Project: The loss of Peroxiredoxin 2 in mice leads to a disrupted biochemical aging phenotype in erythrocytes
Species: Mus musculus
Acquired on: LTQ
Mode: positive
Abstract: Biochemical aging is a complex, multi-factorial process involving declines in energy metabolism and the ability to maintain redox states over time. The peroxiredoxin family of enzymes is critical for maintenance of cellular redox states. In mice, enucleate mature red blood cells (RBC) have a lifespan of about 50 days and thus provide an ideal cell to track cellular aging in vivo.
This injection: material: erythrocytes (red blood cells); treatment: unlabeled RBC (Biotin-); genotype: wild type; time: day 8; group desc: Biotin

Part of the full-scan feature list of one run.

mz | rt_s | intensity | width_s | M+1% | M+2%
433.2 | 158 | 2.8e4 | 2 | - | -
592.1 | 158 | 2.7e4 | 3 | 60 | 26
407.1 | 158 | 2.6e4 | 4 | - | -
611.0 | 158 | 2.5e4 | 2 | - | -
609.0 | 158 | 2.5e4 | 3 | 50 | -
423.0 | 158 | 1.8e4 | 2 | 40 | -
595.7 | 158 | 1.8e4 | 3 | - | -
576.8 | 158 | 1.7e4 | 2 | - | -
573.0 | 158 | 1.7e4 | 3 | - | -
381.6 | 158 | 1.7e4 | 2 | - | -
596.6 | 158 | 1.4e4 | 3 | - | -
298.1 | 158 | 1.4e4 | 3 | - | -
604.1 | 158 | 1.4e4 | 2 | - | -
454.3 | 158 | 1.3e4 | 3 | - | -
773.5 | 158 | 1.2e4 | 3 | - | -
244.1 | 158 | 4.1e4 | 2 | - | -
301.9 | 158 | 3.5e4 | 2 | - | -
206.2 | 158 | 3.5e4 | 4 | - | -
479.2 | 158 | 2.5e4 | 3 | 43 | 10
314.1 | 158 | 2.1e4 | 4 | - | -
399.2 | 158 | 1.1e4 | 3 | - | -
300.8 | 158 | 2.2e4 | 5 | - | -
601.0 | 158 | 2.0e4 | 2 | 33 | -
314.9 | 158 | 1.2e4 | 3 | - | -
180.2 | 159 | 5.7e4 | 7 | - | -
287.1 | 159 | 1.1e4 | 9 | - | -
410.6 | 160 | 2.9e4 | 6 | - | -
218.1 | 160 | 2.2e4 | 7 | - | -
268.1 | 160 | 3.8e4 | 2 | - | -
412.5 | 160 | 1.6e4 | 6 | - | -
273.1 | 160 | 1.2e4 | 4 | - | -
191.1 | 160 | 2.8e4 | 6 | - | -
323.3 | 160 | 1.3e4 | 4 | - | -
329.3 | 160 | 1.1e4 | 6 | - | -
344.2 | 161 | 6.8e4 | 2 | 21 | -
205.0 | 161 | 3.1e4 | 6 | - | -
404.2 | 161 | 1.8e4 | 2 | - | -
215.1 | 161 | 1.6e4 | 6 | - | -
232.1 | 161 | 1.4e4 | 6 | - | -
327.2 | 161 | 1.2e4 | 2 | - | -
403.1 | 161 | 3.1e4 | 2 | - | -
409.8 | 161 | 1.6e4 | 4 | - | -
220.1 | 161 | 1.5e4 | 6 | - | -
295.0 | 161 | 1.5e4 | 2 | - | -
357.3 | 162 | 4.4e4 | 2 | - | -
363.2 | 162 | 2.4e4 | 2 | - | -
258.1 | 162 | 1.6e4 | 3 | - | -
209.9 | 162 | 4.0e4 | 6 | - | -
164.0 | 162 | 4.0e4 | 6 | - | -
372.2 | 162 | 2.4e4 | 2 | - | -
193.2 | 162 | 2.1e4 | 6 | - | -
418.4 | 162 | 1.3e4 | 4 | - | -
810.9 | 162 | 1.3e4 | 4 | - | -
278.3 | 162 | 1.2e4 | 3 | - | -
805.5 | 162 | 1.1e4 | 3 | - | -
121.1 | 163 | 4.3e4 | 5 | - | -
190.1 | 163 | 2.2e4 | 5 | - | -
211.1 | 163 | 1.7e4 | 5 | - | -
408.5 | 163 | 1.4e4 | 4 | - | -
209.1 | 163 | 3.6e4 | 2 | - | -
410.2 | 163 | 2.2e4 | 6 | - | -
177.0 | 163 | 2.1e4 | 6 | - | -
426.1 | 163 | 1.1e4 | 5 | - | -
160.2 | 163 | 2.2e4 | 6 | - | -
654.0 | 163 | 1.6e4 | 3 | - | -
156.1 | 164 | 2.1e4 | 3 | - | -
261.9 | 164 | 3.9e4 | 3 | - | -
334.1 | 164 | 2.5e4 | 3 | - | -
308.0 | 164 | 1.9e4 | 3 | - | -
369.1 | 164 | 1.8e4 | 3 | - | -
317.1 | 164 | 1.7e4 | 3 | - | -
351.0 | 164 | 1.5e4 | 3 | - | -
651.0 | 164 | 1.4e4 | 2 | - | -
503.7 | 164 | 1.2e4 | 3 | - | -
383.9 | 164 | 7.8e4 | 2 | - | -
415.4 | 164 | 7.1e4 | 2 | - | -
369.7 | 164 | 7.1e4 | 2 | - | -
231.2 | 164 | 5.2e4 | 2 | - | -
853.6 | 164 | 5.1e4 | 1 | - | -
500.1 | 164 | 3.6e4 | 2 | - | -
655.6 | 164 | 3.2e4 | 3 | - | -
286.1 | 164 | 2.8e4 | 4 | - | -
230.1 | 164 | 2.8e4 | 3 | - | -
348.7 | 164 | 2.5e4 | 4 | - | -
852.0 | 164 | 2.4e4 | 2 | - | -
105.1 | 164 | 2.2e4 | 19 | - | -
501.0 | 164 | 2.0e4 | 2 | - | -
352.1 | 164 | 2.0e4 | 2 | - | -
512.4 | 164 | 1.9e4 | 2 | 33 | -
502.3 | 164 | 1.8e4 | 2 | - | -
298.1 | 164 | 1.7e4 | 7 | - | -
372.9 | 164 | 1.4e4 | 4 | - | -
477.7 | 164 | 1.3e4 | 2 | - | -
221.0 | 164 | 1.3e4 | 7 | - | -
431.0 | 164 | 1.2e4 | 4 | - | -
335.0 | 164 | 1.2e4 | 4 | - | -
330.9 | 165 | 5.6e4 | 2 | 30 | -
383.3 | 165 | 2.6e4 | 3 | - | -
271.1 | 165 | 1.9e4 | 3 | - | -
379.8 | 165 | 1.8e4 | 3 | - | -
305.9 | 165 | 1.7e4 | 2 | - | -
592.5 | 165 | 1.6e4 | 3 | - | -
333.1 | 165 | 2.4e4 | 3 | - | -
348.0 | 165 | 2.2e4 | 3 | - | -
350.0 | 165 | 2.2e4 | 3 | - | -
420.3 | 165 | 2.1e4 | 2 | - | -
385.4 | 165 | 2.0e4 | 2 | - | -
343.6 | 165 | 1.5e4 | 3 | - | -
377.8 | 165 | 1.2e4 | 2 | - | -
657.8 | 165 | 1.2e4 | 2 | - | -
222.1 | 166 | 3.9e4 | 4 | - | -
312.2 | 166 | 1.2e4 | 5 | - | -
299.1 | 167 | 1.2e4 | 2 | - | -
300.0 | 167 | 1.2e4 | 2 | - | -
328.2 | 167 | 1.2e4 | 4 | - | -
208.1 | 167 | 2.2e4 | 11 | - | -
190.1 | 167 | 2.6e4 | 12 | - | -
141.2 | 167 | 1.3e4 | 12 | - | -
431.3 | 168 | 1.7e4 | 2 | - | -
186.0 | 168 | 8.2e4 | 26 | - | -
409.5 | 168 | 1.6e4 | 7 | - | -
252.0 | 168 | 1.5e4 | 3 | - | -
257.1 | 168 | 1.2e4 | 3 | - | -
318.2 | 169 | 1.5e4 | 4 | - | -
805.7 | 169 | 1.2e4 | 7 | - | -
560.2 | 169 | 1.6e4 | 3 | - | -
270.1 | 169 | 1.5e4 | 3 | - | -
340.2 | 169 | 4.9e4 | 2 | - | -
341.2 | 169 | 2.2e4 | 2 | 27 | -
339.2 | 169 | 1.6e4 | 2 | - | -
184.1 | 170 | 3.2e4 | 11 | - | -
500.1 | 170 | 2.9e4 | 3 | 31 | 21
410.6 | 170 | 3.7e4 | 7 | - | -
393.2 | 170 | 1.5e4 | 3 | - | -
225.1 | 170 | 1.3e4 | 11 | - | -
388.2 | 171 | 8.6e4 | 2 | 20 | 7
805.1 | 171 | 1.4e4 | 10 | - | -
408.3 | 171 | 1.1e4 | 6 | - | -
101.2 | 171 | 1.9e4 | 4 | - | -
401.4 | 171 | 1.3e4 | 9 | - | -
459.0 | 171 | 1.1e4 | 2 | - | -
407.2 | 171 | 2.1e4 | 2 | - | -
416.2 | 172 | 2.0e4 | 2 | - | -
194.1 | 173 | 3.6e4 | 12 | - | -
134.2 | 173 | 2.0e4 | 11 | - | -
411.6 | 174 | 6.0e4 | 6 | - | -
259.1 | 174 | 1.4e4 | 10 | - | -
162.1 | 174 | 2.4e4 | 11 | - | -
408.9 | 175 | 1.6e4 | 6 | - | -
453.9 | 175 | 1.2e4 | 3 | - | -
364.9 | 175 | 3.5e4 | 2 | 33 | -
347.1 | 175 | 1.7e4 | 3 | - | -
256.1 | 175 | 1.5e4 | 10 | - | -
114.2 | 176 | 5.9e4 | 49 | - | -
410.3 | 176 | 3.2e4 | 5 | - | -
224.0 | 176 | 3.1e4 | 13 | - | -
279.1 | 176 | 2.9e4 | 12 | - | -
415.3 | 176 | 2.9e4 | 3 | 30 | -
233.2 | 176 | 2.5e4 | 16 | - | -
176.1 | 176 | 2.2e4 | 11 | - | -
101.2 | 176 | 1.9e4 | 3 | - | -
144.2 | 176 | 1.4e4 | 24 | - | -
374.0 | 177 | 1.2e4 | 3 | - | -
431.0 | 177 | 1.1e4 | 2 | - | -
268.0 | 177 | 3.6e4 | 2 | - | -
305.8 | 177 | 2.9e4 | 2 | - | -
304.0 | 177 | 2.2e4 | 5 | - | -
266.0 | 177 | 2.2e4 | 3 | - | -
413.6 | 177 | 2.1e4 | 4 | - | -
351.9 | 177 | 1.9e4 | 2 | - | -
430.2 | 177 | 1.6e4 | 2 | - | -
372.3 | 177 | 1.5e4 | 2 | - | -
374.9 | 177 | 1.5e4 | 2 | - | -
637.0 | 177 | 1.5e4 | 3 | - | -
412.6 | 177 | 1.4e4 | 6 | - | -
585.9 | 177 | 1.4e4 | 2 | - | -
589.7 | 177 | 1.3e4 | 2 | - | -
389.0 | 177 | 1.3e4 | 3 | - | -
637.7 | 177 | 7.1e4 | 2 | 48 | -
639.7 | 177 | 6.7e4 | 2 | 36 | -
376.8 | 177 | 2.3e4 | 3 | - | -
275.2 | 177 | 2.3e4 | 2 | - | -
413.0 | 177 | 1.9e4 | 5 | - | -
377.9 | 177 | 1.7e4 | 3 | - | -
390.6 | 178 | 1.5e4 | 1 | - | -
409.4 | 178 | 2.2e4 | 4 | - | -
425.5 | 178 | 1.4e4 | 2 | - | -
214.0 | 179 | 8.5e4 | 2 | - | -
432.2 | 179 | 7.1e4 | 2 | 20 | -
216.1 | 179 | 2.8e4 | 5 | - | -
215.1 | 179 | 2.6e4 | 10 | - | -
142.1 | 179 | 6.1e4 | 2 | - | -
213.1 | 179 | 4.5e4 | 2 | - | -
219.1 | 179 | 3.4e4 | 2 | - | -
232.1 | 179 | 2.5e4 | 3 | - | -
243.4 | 180 | 1.7e4 | 2 | - | -
143.2 | 180 | 3.2e4 | 25 | - | -
206.1 | 180 | 2.9e4 | 36 | - | -
451.3 | 180 | 1.4e4 | 2 | 19 | -
805.5 | 180 | 1.3e4 | 7 | 45 | -
